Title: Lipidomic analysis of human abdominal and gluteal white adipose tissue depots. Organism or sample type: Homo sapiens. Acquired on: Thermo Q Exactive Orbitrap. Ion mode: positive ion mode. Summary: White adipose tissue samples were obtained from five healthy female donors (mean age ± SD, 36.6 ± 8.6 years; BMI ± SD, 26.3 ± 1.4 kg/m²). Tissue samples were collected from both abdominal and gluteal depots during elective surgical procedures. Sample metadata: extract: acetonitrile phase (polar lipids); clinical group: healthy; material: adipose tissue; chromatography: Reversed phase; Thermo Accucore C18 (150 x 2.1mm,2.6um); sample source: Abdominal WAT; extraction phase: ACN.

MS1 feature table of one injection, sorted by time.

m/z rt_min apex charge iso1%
655.6149 32.89 2.7e4 - -
306.8526 32.94 3.3e5 - -
284.8707 32.94 2.6e5 - -
346.8894 32.94 1.6e5 - -
492.8857 32.94 1.3e5 - -
566.8301 32.94 1.2e5 - -
426.8026 32.94 8.8e4 - -
634.8182 32.94 8.2e4 - -
448.7847 32.94 7.6e4 - -
488.8217 32.94 6.8e4 - -
556.8096 32.94 6.5e4 - -
640.7742 32.94 5.3e4 - -
624.7967 32.94 4.9e4 - -
322.8266 32.94 4.8e4 - -
270.9718 32.94 4.7e4 - -
623.0636 32.94 4.6e4 - -
708.7616 32.94 3.7e4 - -
637.7384 32.94 3.7e4 - -
586.3761 32.94 3.3e4 - -
748.7982 32.94 3.2e4 - -
348.8862 32.94 3.2e4 - -
308.8484 32.94 3.1e4 - -
776.7501 32.94 3.0e4 - -
735.2641 32.94 3.0e4 - -
454.9133 32.94 2.9e4 - -
524.7721 32.94 2.9e4 - -
620.5950 32.94 2.8e4 - -
596.8446 32.94 2.6e4 - -
770.4855 32.94 2.6e4 - -
430.8547 32.98 2.0e5 - -
278.9016 32.98 1.8e5 1 14
498.8424 32.98 1.4e5 - -
404.8204 32.98 1.1e5 - -
352.8460 32.98 1.0e5 - -
504.7991 32.98 8.7e4 - -
420.8345 32.98 7.6e4 - -
572.7868 32.98 6.1e4 - -
538.8791 32.98 5.3e4 - -
608.2210 32.98 4.7e4 3 69
606.8668 32.98 4.0e4 - -
622.8964 32.98 4.0e4 3 97
726.4589 32.98 3.6e4 - -
637.5722 32.98 3.6e4 - -
656.0169 32.98 3.6e4 - -
578.7432 32.98 3.3e4 - -
386.9261 32.98 3.1e4 - -
528.8576 32.98 3.0e4 - -
717.6534 32.98 3.0e4 - -
300.8447 32.98 2.8e4 - -
440.8724 32.98 2.7e4 - -
446.8287 32.98 2.7e4 - -
460.8703 32.98 2.7e4 - -
571.5327 32.98 2.7e4 - -
371.2805 32.98 2.3e4 - -
271.1171 32.98 2.3e4 - -
262.8887 33.03 1.9e5 - -
436.8112 33.03 1.2e5 - -
382.8383 33.03 9.8e4 - -
544.8361 33.03 6.5e4 - -
612.8232 33.03 5.4e4 - -
680.8105 33.03 4.1e4 - -
510.7555 33.03 4.1e4 - -
615.7262 33.03 4.1e4 - -
690.8344 33.03 3.8e4 - -
758.5719 33.03 3.1e4 - -
494.7781 33.03 3.1e4 - -
562.7166 33.03 3.1e4 - -
764.7758 33.03 2.9e4 - -
404.8078 33.03 2.9e4 - -
708.8489 33.03 2.8e4 - -
761.6798 33.03 2.6e4 - -
686.7673 33.03 2.6e4 - -
476.8489 33.07 8.0e4 - -
470.8919 33.07 7.8e4 - -
330.8637 33.07 5.4e4 - -
482.8052 33.07 5.3e4 - -
630.4016 33.07 4.2e4 - -
593.5456 33.07 4.2e4 - -
708.6477 33.07 3.9e4 - -
593.3791 33.07 3.5e4 - -
726.2583 33.07 3.4e4 - -
540.7350 33.07 3.3e4 - -
644.9096 33.07 3.3e4 3 73
659.7520 33.07 3.2e4 - -
618.7801 33.07 3.2e4 - -
696.7886 33.07 3.0e4 - -
622.7297 33.07 2.8e4 - -
442.7662 33.07 2.4e4 - -
702.7449 33.07 2.4e4 - -
322.9344 33.07 2.4e4 - -
584.6982 33.07 2.3e4 - -
452.7852 33.07 2.2e4 - -
615.5591 33.12 4.4e4 3 62
414.8176 33.12 4.3e4 - -
601.0508 33.12 3.9e4 - -
634.7575 33.12 3.5e4 - -
659.5849 33.12 3.3e4 - -
630.5686 33.12 3.2e4 - -
420.9016 33.12 2.9e4 - -
360.8935 33.12 2.8e4 - -
743.8696 33.12 2.8e4 - -
384.7971 33.12 2.7e4 - -
488.7733 33.12 2.6e4 - -
735.0636 33.12 2.5e4 - -
522.8404 33.12 2.3e4 - -
572.7265 33.12 2.3e4 - -
590.8284 33.12 2.1e4 - -
402.9037 33.16 1.1e5 - -
408.8610 33.16 7.4e4 - -
420.7847 33.16 6.5e4 - -
398.8029 33.16 5.4e4 - -
341.8623 33.16 3.0e4 - -
674.7933 33.16 2.7e4 - -
518.7527 33.16 2.6e4 - -
612.7598 33.16 2.3e4 - -
453.8015 33.16 2.2e4 - -
703.5775 33.16 2.2e4 - -
486.3805 33.16 2.1e4 - -
381.8994 33.21 4.4e4 - -
400.9299 33.21 4.0e4 - -
652.2471 33.21 3.0e4 - -
458.8609 33.21 2.5e4 - -
454.2926 33.21 2.3e4 - -
742.7808 33.21 2.1e4 - -
340.8735 33.21 2.1e4 - -
394.9738 33.21 2.0e4 - -
668.8363 33.21 1.8e4 - -
460.3287 33.21 1.6e4 - -
498.7823 33.26 5.5e4 - -
804.7541 33.26 1.8e4 - -
334.9158 33.30 1.3e5 - -
326.9860 33.30 5.4e4 - -
300.0251 33.30 4.9e4 - -
280.9940 33.30 2.9e4 - -
530.8888 33.30 2.5e4 - -
436.8799 33.30 2.4e4 - -
514.4123 33.30 1.8e4 - -
403.8331 33.35 4.9e4 - -
284.9389 33.35 4.1e4 - -
292.9430 33.35 3.8e4 - -
630.2341 33.35 3.3e4 - -
266.9282 33.35 3.2e4 - -
376.8214 33.35 3.1e4 - -
600.8507 33.35 2.9e4 - -
351.9870 33.35 2.3e4 - -
696.7277 33.35 2.1e4 - -
371.8661 33.35 1.8e4 - -
436.3435 33.35 1.7e4 - -
532.8624 33.39 4.7e4 - -
313.9114 33.39 4.3e4 - -
358.8831 33.39 3.0e4 - -
315.9089 33.39 2.9e4 - -
463.8910 33.39 2.3e4 - -
437.9136 33.39 2.3e4 - -
594.8333 33.39 2.1e4 - -
296.8647 33.39 2.1e4 - -
456.9445 33.44 3.7e4 - -
357.9560 33.44 3.2e4 - -
279.0332 33.44 2.8e4 - -
373.9695 33.44 2.7e4 - -
264.9675 33.44 2.4e4 - -
346.2235 33.44 2.0e4 - -
354.9376 33.44 1.9e4 - -
319.0561 33.44 1.9e4 - -
288.1816 33.44 1.9e4 - -
336.9128 33.44 1.8e4 - -
417.8482 33.49 2.8e4 - -
316.9294 33.49 2.7e4 - -
546.8664 33.49 2.6e4 - -
379.9377 33.49 2.3e4 - -
295.1912 33.49 2.2e4 - -
335.9172 33.49 2.1e4 - -
436.9298 33.49 2.0e4 - -
508.7990 33.49 2.0e4 - -
779.2903 33.49 1.7e4 - -
286.2022 33.49 1.6e4 - -
464.8747 33.53 7.1e4 - -
459.8480 33.53 2.6e4 - -
628.7406 33.53 2.4e4 - -
668.7759 33.53 2.3e4 - -
414.8972 33.53 2.2e4 - -
370.9158 33.58 2.7e4 - -
440.8112 33.58 2.6e4 - -
616.7673 33.58 2.3e4 - -
292.9865 33.58 2.2e4 - -
752.7431 33.58 2.0e4 - -
549.3816 33.58 1.8e4 - -
257.1007 33.58 1.8e4 - -
374.2549 33.58 1.8e4 - -
325.9177 33.62 2.3e4 - -
484.8954 33.62 2.2e4 - -
736.7636 33.62 1.9e4 - -
348.9332 33.67 3.3e4 - -
376.8722 33.67 2.7e4 - -
527.8349 33.67 2.3e4 - -
600.7881 33.67 2.0e4 - -
432.2392 33.67 1.9e4 - -
453.8014 33.67 1.9e4 - -
674.2604 33.67 1.8e4 - -
503.3791 33.67 1.5e4 - -
